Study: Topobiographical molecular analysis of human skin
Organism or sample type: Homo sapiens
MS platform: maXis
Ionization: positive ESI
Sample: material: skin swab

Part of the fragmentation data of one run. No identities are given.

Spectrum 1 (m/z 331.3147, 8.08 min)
105.0325/274 107.0702/400 111.0814/49 111.1149/75 113.1327/49 127.1476/55
131.0839/51 141.1608/84 145.0637/51 149.0592/1000 150.0618/232 150.9750/51
155.1799/51 169.1949/53 192.0943/53 225.2538/51 289.6926/53 324.2117/66

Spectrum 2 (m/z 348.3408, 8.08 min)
107.0696/1000 108.0737/74 127.1513/63 127.9795/35 141.1641/41 151.0965/47
169.1957/57 225.2581/34 331.3174/547 332.3233/167

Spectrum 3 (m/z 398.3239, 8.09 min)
95.0863/588 105.0695/1000 111.1149/765 113.0936/677 121.1021/647 143.0858/677
145.1331/559 156.0368/647 157.1090/559 158.1049/735 181.1259/588 217.1140/706
235.0558/883 268.2600/647 277.2578/588 379.3190/765 382.4191/765 395.3589/647

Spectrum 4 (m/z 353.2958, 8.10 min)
147.0821/364 167.1401/346 194.1028/382 205.1952/418 221.2229/418 255.0924/382
281.1913/382 295.2893/872 312.3210/582 313.3271/454 321.1832/436 331.2979/1000
351.2137/636

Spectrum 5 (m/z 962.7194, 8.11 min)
105.0695/400 133.1016/415 141.0876/384 173.1543/877 208.1219/369 231.1929/984
249.2016/446 289.2355/631 301.7229/400 393.2764/384 436.2295/507 437.3370/1000
479.3499/461 505.3495/1000 525.3848/415 629.3906/384 945.7148/523 959.6277/400

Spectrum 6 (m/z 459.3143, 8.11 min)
91.0529/486 109.0644/459 110.0716/351 116.0816/351 119.0803/338 142.1144/365
149.0950/378 159.1115/338 229.1977/338 243.1656/378 381.3546/432 405.3696/338
423.3397/1000 427.3566/473 429.2714/419 457.2865/392 457.3214/473 457.3555/473

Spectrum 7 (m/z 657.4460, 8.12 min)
125.0964/154 157.0841/74 213.1116/482 227.1266/644 228.1299/103 229.1414/99
313.2803/85 383.2061/877 384.2083/229 401.2165/1000 402.2197/238 469.3510/304
470.3542/114 483.3652/445 484.3650/123 639.4448/881 640.4501/399 641.4702/89

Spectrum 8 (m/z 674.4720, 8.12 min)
125.0943/131 139.0750/156 213.1111/503 214.1148/144 227.1266/548 365.1317/146
383.2039/1000 399.2029/152 401.2166/787 402.2218/322 469.3524/294 470.3513/135
483.3661/302 484.3651/131 639.4442/589 640.4510/353 657.4630/133 674.4814/152

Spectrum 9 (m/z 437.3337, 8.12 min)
105.0711/117 121.1035/44 122.1041/44 135.0769/82 137.0574/48 141.0546/42
149.0976/44 157.1016/59 170.1116/44 172.1220/42 173.1344/101 174.1354/73
187.1501/64 195.1198/106 211.1457/44 232.1509/44 342.6892/51 437.3399/1000

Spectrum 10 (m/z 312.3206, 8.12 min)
105.0369/57 127.0366/46 127.1061/46 149.0583/148 149.1024/46 155.1070/94
187.1528/57 195.1180/54 232.1782/52 236.9649/46 249.0385/52 279.7031/46
287.6862/52 291.2107/54 293.2090/57 310.2012/52 310.3098/48 312.3251/1000

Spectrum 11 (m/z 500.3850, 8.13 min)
97.0642/128 111.0794/147 129.0559/151 131.0840/124 161.1065/112 167.1058/267
191.1035/136 209.1174/888 210.1182/151 227.1270/345 459.3223/438 465.3548/554
466.3608/233 480.3789/120 483.3656/1000 484.3673/364 485.3752/132 500.3848/465

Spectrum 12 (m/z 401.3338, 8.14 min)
107.0864/132 123.1155/114 129.0695/159 131.0847/186 131.9777/109 159.1162/191
161.1342/118 175.1088/127 215.1411/123 239.2350/114 291.2659/1000 292.2706/314
293.2709/191 365.3205/305 367.3265/118 383.3331/227 384.3258/159 399.3206/159

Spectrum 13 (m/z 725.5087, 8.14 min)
93.0673/409 133.0863/1000 139.1531/307 177.1171/341 209.0896/341 219.1264/477
277.1817/421 325.2059/307 337.1086/455 365.1327/352 381.1200/455 643.5146/386
716.9987/386 717.5050/375 722.3139/432 722.4427/341 723.4738/534 723.5093/818

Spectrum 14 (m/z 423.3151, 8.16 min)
105.0675/85 107.0844/149 119.0847/75 135.0815/153 171.1452/81 188.0842/95
191.1916/88 203.0705/81 217.1962/78 239.1551/142 257.2314/75 265.2254/78
299.2657/81 407.3633/108 412.3163/75 421.2415/78 421.3523/142 423.3197/1000

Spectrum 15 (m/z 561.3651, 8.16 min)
141.1184/636 155.0822/636 161.1342/697 204.1522/697 221.0751/697 224.1691/758
233.9143/728 239.2381/667 267.2269/667 287.1637/667 295.2313/667 315.2752/697
338.9748/758 364.3036/667 475.2730/849 512.4325/849 523.3890/1000 524.3976/758

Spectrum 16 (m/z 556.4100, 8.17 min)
95.0882/112 119.0860/104 191.1037/96 227.1287/119 282.1690/96 283.1529/573
284.1572/154 306.1874/96 313.2727/1000 314.2717/200 315.2746/119 328.2900/131
421.3435/100 508.8608/96 521.3790/635 522.3849/438 553.3985/115 554.4007/108

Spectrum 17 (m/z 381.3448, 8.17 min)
105.0692/706 111.1164/441 117.0700/1000 119.0861/451 121.0978/578 130.0775/617
133.0986/578 135.1134/608 145.1029/823 147.1167/892 157.0990/421 159.1167/853
160.1222/451 161.1313/598 207.2138/392 233.2226/412 255.2110/470 287.2701/578

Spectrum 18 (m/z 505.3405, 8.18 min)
111.0835/458 125.1324/521 136.1257/417 158.1075/479 193.1181/771 247.8759/521
267.2627/542 309.2776/813 310.2818/479 313.2675/667 315.2147/479 355.2833/479
356.2282/604 430.3531/458 466.3649/458 467.3724/1000 489.5872/584 503.5781/500

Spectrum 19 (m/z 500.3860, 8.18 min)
101.0600/49 107.0849/54 109.1018/74 125.0590/123 149.0954/81 153.0931/56
163.1097/63 167.1052/58 168.1069/58 191.1050/82 209.1151/168 229.1457/70
465.3556/1000 466.3575/270 467.3599/110 468.3620/61 479.3663/61 483.3672/123

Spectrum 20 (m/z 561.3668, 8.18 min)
115.0707/47 117.0906/43 171.1427/51 205.1298/45 212.0670/45 215.1238/51
237.0690/59 264.2679/51 267.1262/43 272.1997/45 295.1528/47 311.2562/53
317.0493/43 385.3409/45 465.3564/45 529.4578/53 559.3980/93 561.3739/1000

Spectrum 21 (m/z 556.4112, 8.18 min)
93.0674/145 95.0824/218 109.1018/99 146.1020/260 189.0480/99 209.1119/168
211.1400/134 227.1266/225 283.1542/592 311.2982/115 313.2723/859 314.2811/260
383.2168/111 480.3752/107 488.2244/99 521.3807/1000 522.3860/416 554.4305/99

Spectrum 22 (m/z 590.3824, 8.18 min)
133.0983/81 134.0898/91 139.1555/81 147.0846/84 205.1303/84 299.2912/88
409.3383/77 431.2857/77 493.4097/687 494.4125/185 495.4140/101 510.4343/1000
511.4352/259 515.3841/108 544.8801/81 569.4957/88 570.4426/81 587.4075/125

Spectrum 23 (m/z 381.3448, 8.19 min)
105.0688/64 107.0850/39 117.0695/45 119.0846/49 129.0700/39 131.0851/68
133.0990/101 145.1002/88 147.1157/74 159.1153/135 173.1293/68 175.1465/55
187.1482/61 227.1803/43 241.1945/51 255.2086/77 261.2563/54 381.3500/1000

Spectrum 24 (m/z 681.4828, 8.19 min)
109.0955/74 133.0860/120 135.1023/93 155.1029/88 171.1010/65 209.1147/99
227.1224/99 337.1049/504 338.1035/176 365.1352/1000 366.1383/361 367.1413/99
598.4921/86 599.4879/67 603.4420/83 604.4587/106 665.4625/72 679.4631/160

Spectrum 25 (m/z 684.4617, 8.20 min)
133.0832/79 177.1126/88 227.1275/81 337.1059/114 495.3526/96 559.4071/105
603.4443/252 604.4395/94 651.4607/79 665.4496/92 667.4459/75 673.4890/81
675.9526/79 681.4934/1000 681.9943/566 682.4260/101 682.4921/189 682.5542/86

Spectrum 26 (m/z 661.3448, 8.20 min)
133.0860/336 177.1126/277 239.0846/207 276.1600/127 295.6840/132 314.2468/129
377.8055/233 457.4051/132 467.3709/194 468.3740/140 541.4041/310 542.4127/155
581.3993/145 650.9644/638 651.4663/432 651.9683/295 653.4464/300 659.4803/1000

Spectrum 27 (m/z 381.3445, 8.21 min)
95.0863/313 105.0701/711 107.0844/265 119.0844/422 121.0993/277 131.0842/313
133.1009/717 137.1346/277 143.0831/349 145.0993/1000 147.1153/566 159.1168/982
161.1316/349 173.1336/536 227.1774/271 233.2273/416 255.2082/361 261.2553/434

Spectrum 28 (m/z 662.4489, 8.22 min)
102.0690/79 133.0865/90 177.1098/76 261.1828/56 309.2776/73 313.2690/126
495.2695/68 507.4088/67 541.4095/169 542.4122/78 581.4083/61 645.4953/61
650.9659/88 659.4044/64 659.4820/866 659.9820/1000 660.4836/407 662.4577/424

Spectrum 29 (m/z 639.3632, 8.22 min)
133.0848/68 177.1127/39 221.1346/79 254.1398/30 265.1663/30 311.2242/33
341.3408/35 355.7893/37 502.8139/64 503.3074/31 559.4164/1000 560.4206/364
561.4200/125 628.9550/124 629.4592/94 631.4343/31 631.9324/50 637.4674/186

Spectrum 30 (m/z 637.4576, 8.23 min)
133.0852/68 177.1123/35 554.4625/169 555.4608/100 559.4170/1000 560.4220/258
561.4230/31 628.9529/57 629.4659/43 635.4407/57

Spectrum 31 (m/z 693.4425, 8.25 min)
125.0961/522 227.1281/823 228.1333/861 229.1287/321 311.2908/296 397.2199/484
398.2241/968 399.2236/597 415.2317/490 416.2337/880 417.2433/472 484.3684/465
485.3675/314 654.4651/648 655.4649/1000 689.4528/371 690.4482/314 691.4474/736

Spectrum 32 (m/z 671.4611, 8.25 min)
97.0995/113 107.0854/49 125.0957/207 171.0990/111 227.1272/680 228.1287/138
245.1371/51 313.2707/53 397.2205/1000 398.2260/168 415.2314/812 416.2346/138
483.3664/475 484.3715/147 485.3715/54 653.4625/619 654.4648/184 655.4636/83

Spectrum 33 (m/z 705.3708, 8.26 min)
142.9371/21 239.0875/28 283.1120/23 287.1474/21 309.1240/20 365.1361/175
366.1408/41 367.1484/26 406.2962/21 585.4324/302 586.4333/73 587.4373/26
603.4431/42 604.4418/36 625.4780/20 626.5042/23 703.4448/40 705.3807/1000

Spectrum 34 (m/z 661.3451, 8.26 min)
135.1161/281 142.9350/375 213.1076/292 227.2005/469 265.1023/333 287.1445/458
309.2739/365 337.0995/323 365.1413/406 541.4040/1000 542.4064/521 543.4111/323
557.3994/344 581.3928/292 581.4625/802 582.4822/365 658.4977/438 659.4825/479

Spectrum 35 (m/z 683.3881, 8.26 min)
97.1014/57 125.0957/89 171.0996/56 227.1253/85 245.1312/54 337.1030/118
338.1093/53 365.1377/65 367.1402/70 397.2190/159 415.2312/185 483.3652/171
598.4768/103 603.4431/1000 604.4468/451 605.4418/75 653.4554/91 680.4791/53

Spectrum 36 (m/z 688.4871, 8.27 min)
125.0951/336 153.0892/153 189.1119/170 227.1262/715 228.1302/238 241.1402/174
245.1370/183 311.2946/170 397.2204/885 415.2316/1000 416.2325/379 483.3687/502
484.3668/289 603.4366/213 653.4646/579 654.4614/340 671.4708/145 685.5361/204

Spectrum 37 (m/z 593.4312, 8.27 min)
102.0650/158 117.0927/152 133.0851/585 146.0952/152 177.1119/374 230.1559/164
333.1797/257 463.2529/222 575.4438/164 581.0710/152 584.9323/1000 585.4301/954
585.9317/403 586.4511/158 587.4059/345 587.9037/246 590.4265/175 591.4085/170

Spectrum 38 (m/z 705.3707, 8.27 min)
139.0734/92 195.0617/134 227.9834/92 240.0937/116 265.1003/151 309.2834/89
365.1342/662 366.1377/309 397.2528/92 405.2973/137 440.2459/98 585.4307/1000
586.4391/181 587.4485/122 602.4335/95 625.4268/151 626.4381/104 703.4432/255

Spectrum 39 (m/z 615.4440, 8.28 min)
131.0703/101 243.1253/108 295.1527/126 309.2771/170 339.2346/97 361.2023/137
413.2169/94 439.3661/94 455.3703/94 481.3822/90 577.4440/105 580.4708/97
606.9357/199 607.4333/159 609.9152/199 612.9075/137 613.4704/242 615.4524/1000

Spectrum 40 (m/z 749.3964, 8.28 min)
173.1516/228 195.0587/115 227.1376/128 239.0863/154 289.2353/115 298.7336/317
365.1325/135 367.2695/160 450.3103/122 585.4290/115 629.4576/1000 630.4643/330
647.4698/202 648.4666/346 649.4797/212 714.7092/112 743.0648/160 747.5017/215

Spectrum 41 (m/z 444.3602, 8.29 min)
97.0630/159 125.0583/612 126.0621/159 139.1509/97 143.0698/1000 144.0738/239
169.0967/100 189.1656/93 267.2686/498 267.3213/97 268.2744/163 298.2040/90
381.3482/135 409.3307/419 410.3293/163 425.3813/121 427.3412/727 428.3575/128

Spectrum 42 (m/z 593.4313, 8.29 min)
117.0906/50 133.0863/94 161.0990/50 186.1317/52 203.1755/62 223.1315/50
241.1949/52 334.1676/87 335.1788/67 409.2660/69 445.2872/52 515.3870/62
584.9282/193 585.4271/173 587.3995/75 590.4083/83 591.4152/172 593.4389/1000

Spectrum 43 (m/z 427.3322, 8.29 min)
97.0655/272 109.1013/355 121.1011/138 123.1187/172 125.0587/642 133.1008/175
135.1155/160 143.0696/553 177.1608/175 205.1943/272 231.2045/221 245.2244/163
267.2662/1000 329.2809/335 407.3666/264 409.3332/178 425.3440/289 425.3785/604

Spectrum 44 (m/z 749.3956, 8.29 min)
115.1122/165 173.1519/227 209.1185/104 214.1510/185 233.1771/146 270.2156/191
299.2480/123 309.2768/121 365.1363/126 366.1297/126 629.4628/1000 630.4603/521
648.4792/241 649.4766/185 743.0560/109 743.5707/160 746.6497/126 747.4711/112

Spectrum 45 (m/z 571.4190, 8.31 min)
133.0858/155 137.1319/68 144.0741/82 238.1692/74 254.1503/68 299.2623/76
397.3362/124 526.3105/71 553.3826/71 555.4113/71 562.9156/358 563.4185/242
563.9164/213 564.4168/132 568.4461/87 569.4212/82 569.4960/103 571.4275/1000

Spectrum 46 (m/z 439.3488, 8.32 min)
107.0849/547 109.1022/530 119.0865/462 121.1015/812 131.0838/385 137.1308/470
145.1037/333 149.0947/1000 149.1327/359 150.1019/351 159.1167/325 161.0965/351
173.1326/385 177.1649/393 187.1440/444 233.1854/487 287.2336/333 421.3512/351

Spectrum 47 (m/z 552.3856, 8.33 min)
133.0851/128 134.0829/80 355.7987/80 406.2526/115 414.7682/80 519.4084/72
525.3011/102 540.9000/330 541.3992/312 541.9045/161 543.3782/219 543.8822/126
544.3849/89 549.4133/816 549.9165/998 550.3724/80 550.4151/312 552.3937/1000

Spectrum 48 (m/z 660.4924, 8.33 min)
97.1016/163 125.0953/242 227.1263/367 245.1374/325 313.2725/325 369.2260/583
370.2299/192 372.2357/123 387.2372/1000 388.2380/223 455.3708/375 456.3740/154
483.3663/464 484.3683/152 625.4649/718 626.4690/315 643.4766/265 644.4826/118

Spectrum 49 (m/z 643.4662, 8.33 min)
107.0865/109 125.0964/145 153.0894/109 171.1007/177 227.1272/591 228.1313/126
245.1356/290 313.2719/363 369.2266/672 387.2354/996 388.2401/339 455.3733/441
456.3756/245 483.3675/604 484.3719/188 625.4653/1000 626.4709/422 627.4752/175

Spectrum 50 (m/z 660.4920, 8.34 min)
227.1283/613 228.1307/183 245.1366/223 309.2848/233 313.2747/407 369.2239/1000
370.2292/243 387.2375/790 388.2438/257 455.3698/600 456.3818/203 483.3673/836
484.3695/303 605.4749/200 623.4499/157 625.4664/680 626.4745/293 643.4730/200

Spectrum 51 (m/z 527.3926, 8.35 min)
124.0830/122 133.0831/386 177.1072/132 227.1256/291 245.1398/162 313.2754/125
341.3074/188 384.7323/122 494.4142/135 511.3911/178 512.3973/248 518.8898/1000
519.3933/845 519.8911/366 521.3652/383 522.3619/119 524.3639/129 524.8638/267

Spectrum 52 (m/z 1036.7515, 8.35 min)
108.0866/706 117.0929/647 141.0688/735 207.1022/735 222.0695/764 239.1490/735
283.2556/706 311.2994/1000 334.2112/735 417.2603/911 429.3474/676 453.3363/706
535.4631/676 568.3173/764 707.4781/676 1032.6530/911 1033.6760/853 1034.6311/735

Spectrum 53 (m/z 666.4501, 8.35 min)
121.1007/522 141.1137/522 150.1019/543 167.1016/652 227.1198/565 227.1977/804
337.3151/543 378.2281/543 477.3602/804 497.3780/652 600.4344/609 647.4802/587
647.9862/565 657.4898/543 663.4778/652 664.3746/565 664.4542/1000 664.5686/652

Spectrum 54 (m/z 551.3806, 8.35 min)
115.0728/110 133.0867/106 155.0996/114 295.2758/106 310.2714/102 387.2556/106
427.7340/127 530.4922/114 531.3764/106 537.0423/119 540.9164/148 541.9141/102
543.3735/110 548.3571/106 548.5078/123 549.3715/216 549.4141/432 551.3846/1000

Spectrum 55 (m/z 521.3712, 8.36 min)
95.0475/291 115.1105/367 117.0884/304 139.0429/342 141.1585/316 185.1347/367
221.1430/316 233.1714/468 239.0966/316 244.1618/316 261.2101/354 279.2344/316
384.2292/329 483.3970/418 484.4010/329 508.4077/316 518.8500/304 519.3646/1000

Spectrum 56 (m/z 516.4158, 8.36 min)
111.0793/103 115.1104/108 123.1168/119 124.0782/72 133.0850/119 141.1136/77
195.1457/72 209.1143/75 243.1592/678 244.1564/131 265.1509/75 313.2705/577
314.2762/144 315.2771/108 479.3711/162 481.3848/1000 482.3918/175 483.4032/131

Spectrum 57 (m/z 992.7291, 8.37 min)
117.0927/419 137.0434/355 157.0817/355 235.1290/419 296.2638/436 307.1587/371
385.3563/371 421.3271/387 491.3664/403 492.3689/387 493.3863/403 523.3952/452
663.4777/387 682.4364/419 975.7057/968 977.7202/387 989.7345/1000 990.6675/468

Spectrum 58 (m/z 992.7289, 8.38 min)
91.0537/652 109.0623/435 118.0780/500 118.0974/522 133.0842/696 145.1021/500
292.2124/500 316.2073/478 365.1390/696 375.2336/456 398.2482/500 467.3544/913
592.3737/500 645.5439/565 973.7118/543 989.6373/543 990.6488/1000 990.7904/500

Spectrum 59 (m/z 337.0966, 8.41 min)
109.0977/304 121.0956/319 137.0993/594 139.1110/333 149.1291/464 156.1363/333
161.1267/304 167.1427/319 209.1920/478 221.2141/348 226.2138/449 296.2982/319
303.3018/1000 304.3000/478 321.3138/957 322.3160/406 335.2278/333 335.2770/391

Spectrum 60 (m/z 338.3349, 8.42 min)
114.0898/298 121.1009/176 127.1480/189 135.1156/273 139.1098/172 142.1180/231
149.1325/298 151.1487/172 156.1368/176 198.1815/176 207.2137/164 212.1965/240
226.2161/227 254.2504/181 268.2605/193 303.3026/571 321.3142/1000 322.3176/660
